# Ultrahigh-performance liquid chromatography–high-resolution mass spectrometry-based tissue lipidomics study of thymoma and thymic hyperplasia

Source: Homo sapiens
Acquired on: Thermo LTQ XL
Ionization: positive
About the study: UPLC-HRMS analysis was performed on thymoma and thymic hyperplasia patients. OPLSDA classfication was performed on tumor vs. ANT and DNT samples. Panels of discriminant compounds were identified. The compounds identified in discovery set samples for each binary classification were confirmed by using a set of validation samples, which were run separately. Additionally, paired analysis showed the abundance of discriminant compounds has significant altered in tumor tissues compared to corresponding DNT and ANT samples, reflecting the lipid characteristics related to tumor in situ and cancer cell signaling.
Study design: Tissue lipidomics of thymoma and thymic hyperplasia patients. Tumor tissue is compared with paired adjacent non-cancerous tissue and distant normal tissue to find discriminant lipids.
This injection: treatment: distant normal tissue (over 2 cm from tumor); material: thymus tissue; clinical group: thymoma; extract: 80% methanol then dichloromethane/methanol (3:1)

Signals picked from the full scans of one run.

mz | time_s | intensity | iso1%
786.190 | 572 | 4.7e3 | -
787.842 | 572 | 4.6e3 | -
841.575 | 573 | 4.1e4 | 32
786.486 | 573 | 2.3e4 | -
786.446 | 573 | 1.6e4 | 42
787.538 | 573 | 1.6e4 | -
592.564 | 573 | 1.3e4 | -
786.293 | 573 | 9.4e3 | 89
786.338 | 573 | 9.3e3 | -
787.447 | 573 | 9.2e3 | 80
786.370 | 573 | 9.2e3 | 66
786.312 | 573 | 8.6e3 | 94
786.902 | 573 | 8.0e3 | 47
786.963 | 573 | 7.1e3 | 95
965.633 | 573 | 6.7e3 | -
787.114 | 573 | 5.6e3 | 121
787.245 | 573 | 5.4e3 | -
786.097 | 573 | 5.1e3 | -
787.920 | 573 | 4.9e3 | 63
788.095 | 573 | 4.3e3 | 72
825.557 | 573 | 3.8e3 | -
787.668 | 574 | 2.1e4 | 29
970.552 | 574 | 1.3e4 | 37
750.587 | 574 | 1.2e4 | -
786.322 | 574 | 7.6e3 | 106
787.439 | 574 | 6.2e3 | 118
825.615 | 574 | 5.9e3 | -
786.079 | 574 | 5.2e3 | 223
787.015 | 574 | 4.8e3 | -
788.703 | 574 | 4.5e3 | -
789.075 | 574 | 4.3e3 | 84
786.680 | 575 | 4.2e4 | -
786.768 | 575 | 1.2e4 | -
787.883 | 575 | 6.0e3 | 41
787.805 | 575 | 5.2e3 | -
787.186 | 575 | 3.8e3 | -
786.557 | 576 | 4.4e4 | 64
786.865 | 576 | 9.5e3 | 64
785.639 | 576 | 5.1e3 | -
283.018 | 576 | 4.6e3 | -
786.993 | 576 | 4.3e3 | -
798.592 | 576 | 4.1e3 | -
786.702 | 577 | 2.5e4 | -
196.805 | 577 | 1.6e4 | -
787.490 | 577 | 1.0e4 | -
786.932 | 577 | 6.2e3 | -
609.602 | 577 | 5.1e3 | -
196.725 | 577 | 4.3e3 | -
655.530 | 577 | 4.2e3 | -
241.414 | 577 | 4.2e3 | -
196.806 | 579 | 1.3e4 | -
772.565 | 579 | 7.1e3 | -
740.518 | 579 | 4.4e3 | -
768.667 | 579 | 4.2e3 | -
746.624 | 579 | 9.9e3 | -
794.738 | 579 | 7.3e3 | -
577.496 | 579 | 7.3e3 | 50
856.523 | 579 | 7.2e3 | -
965.651 | 579 | 4.8e3 | -
618.013 | 579 | 4.6e3 | -
729.606 | 579 | 4.6e3 | -
721.545 | 580 | 1.0e4 | -
627.505 | 580 | 7.5e3 | 53
661.557 | 580 | 6.7e3 | -
718.563 | 580 | 5.4e3 | -
718.508 | 580 | 5.1e3 | -
593.567 | 580 | 4.2e3 | -
146.165 | 580 | 4.1e3 | -
658.538 | 581 | 2.8e4 | 40
750.601 | 581 | 2.8e4 | 46
824.612 | 581 | 9.2e3 | -
198.686 | 581 | 8.8e3 | -
627.496 | 581 | 8.6e3 | 46
681.482 | 581 | 7.5e3 | -
812.595 | 581 | 6.5e3 | -
564.544 | 581 | 5.8e3 | -
577.486 | 581 | 5.5e3 | -
885.522 | 581 | 4.6e3 | -
783.635 | 581 | 4.5e3 | -
682.361 | 581 | 4.4e3 | -
822.619 | 581 | 4.0e3 | -
686.570 | 582 | 3.3e4 | 44
745.620 | 582 | 2.4e4 | -
540.533 | 582 | 1.9e4 | 32
790.530 | 582 | 1.4e4 | 51
688.586 | 582 | 1.2e4 | 64
758.604 | 582 | 8.6e3 | 77
769.596 | 582 | 7.8e3 | -
769.517 | 582 | 7.6e3 | -
752.558 | 582 | 5.7e3 | -
192.141 | 582 | 5.6e3 | -
965.630 | 582 | 4.9e3 | -
747.626 | 582 | 4.3e3 | -
684.554 | 583 | 1.1e4 | 50
728.602 | 583 | 1.1e4 | -
768.488 | 583 | 1.0e4 | 25
660.554 | 583 | 1.0e4 | -
273.493 | 583 | 8.0e3 | -
972.493 | 583 | 7.3e3 | 62
627.515 | 583 | 6.9e3 | -
768.633 | 583 | 5.2e3 | 61
769.484 | 583 | 4.3e3 | -
884.518 | 584 | 1.0e4 | -
585.590 | 584 | 5.8e3 | -
768.469 | 584 | 5.3e3 | -
796.571 | 585 | 1.0e4 | -
136.061 | 585 | 5.5e3 | -
773.658 | 585 | 4.0e3 | -
820.618 | 586 | 3.7e4 | 51
644.595 | 586 | 2.0e4 | 41
768.593 | 586 | 1.5e4 | -
768.508 | 586 | 8.2e3 | -
798.623 | 587 | 9.9e3 | -
787.548 | 587 | 5.5e3 | -
712.586 | 588 | 2.1e4 | 34
882.603 | 588 | 1.3e4 | 47
196.806 | 588 | 9.1e3 | -
603.498 | 588 | 5.3e3 | -
624.554 | 589 | 1.2e4 | 37
596.523 | 589 | 6.2e3 | -
747.559 | 589 | 5.9e3 | -
822.634 | 590 | 1.4e4 | 56
785.585 | 590 | 1.0e4 | -
132.137 | 590 | 3.9e3 | -
827.633 | 590 | 3.7e3 | -
776.614 | 592 | 3.4e4 | 39
784.583 | 593 | 2.0e4 | -
826.628 | 594 | 7.4e3 | -
111.091 | 595 | 4.9e4 | 4
544.455 | 595 | 7.7e3 | -
151.096 | 595 | 6.6e3 | -
622.538 | 595 | 3.9e3 | 48
118.086 | 597 | 7.4e4 | -
267.982 | 597 | 1.2e4 | -
650.569 | 597 | 7.3e3 | -
640.621 | 598 | 5.4e3 | 39
772.584 | 600 | 4.3e3 | -
196.802 | 602 | 6.7e3 | -
718.572 | 604 | 1.1e4 | 41
770.568 | 606 | 2.2e4 | -
790.536 | 607 | 5.7e3 | -
684.179 | 607 | 4.8e3 | 60
750.589 | 608 | 1.6e4 | -
817.574 | 608 | 1.3e4 | -
522.595 | 608 | 1.2e4 | -
948.492 | 608 | 7.1e3 | 55
552.533 | 608 | 6.8e3 | 45
790.609 | 608 | 6.2e3 | -
812.682 | 608 | 6.0e3 | -
882.501 | 608 | 4.6e3 | -
744.507 | 608 | 4.3e3 | -
813.645 | 609 | 8.0e3 | -
860.519 | 609 | 7.4e3 | 67
812.701 | 609 | 4.5e3 | -
835.665 | 609 | 4.4e3 | 53
604.505 | 609 | 3.8e3 | -
838.629 | 610 | 2.8e4 | -
790.599 | 610 | 8.1e3 | -
834.594 | 610 | 6.2e3 | -
198.687 | 610 | 4.8e3 | -
840.634 | 610 | 4.2e3 | -
712.233 | 611 | 5.6e4 | 55
771.571 | 611 | 1.1e4 | -
540.532 | 611 | 5.6e3 | -
684.173 | 611 | 5.3e3 | 62
813.688 | 611 | 4.0e3 | -
523.598 | 611 | 4.0e3 | -
816.571 | 612 | 3.0e4 | -
877.545 | 612 | 1.1e4 | 48
196.806 | 612 | 1.1e4 | -
766.533 | 612 | 9.5e3 | 50
605.516 | 612 | 6.2e3 | -
273.493 | 612 | 5.7e3 | -
198.689 | 612 | 5.4e3 | -
816.624 | 612 | 4.8e3 | -
684.227 | 612 | 4.6e3 | -
203.156 | 612 | 3.9e3 | -
605.494 | 612 | 3.8e3 | -
785.650 | 613 | 7.0e3 | -
928.582 | 613 | 4.3e3 | -
812.517 | 613 | 4.1e3 | -
744.577 | 614 | 1.3e4 | -
790.537 | 616 | 9.7e3 | -
196.803 | 616 | 8.0e3 | -
782.568 | 616 | 4.9e3 | -
812.659 | 617 | 9.2e3 | -
814.556 | 617 | 5.3e3 | -
605.506 | 617 | 5.0e3 | -
198.693 | 617 | 4.0e3 | -
839.632 | 619 | 1.4e4 | -
798.653 | 619 | 1.2e4 | 29
744.527 | 619 | 6.0e3 | -
791.588 | 619 | 3.8e3 | -
824.613 | 621 | 2.1e4 | 59
797.650 | 622 | 2.3e4 | -
196.805 | 622 | 8.1e3 | -
790.525 | 622 | 7.7e3 | -
835.613 | 623 | 1.6e4 | -
802.630 | 623 | 1.1e4 | 47
603.507 | 623 | 7.1e3 | -
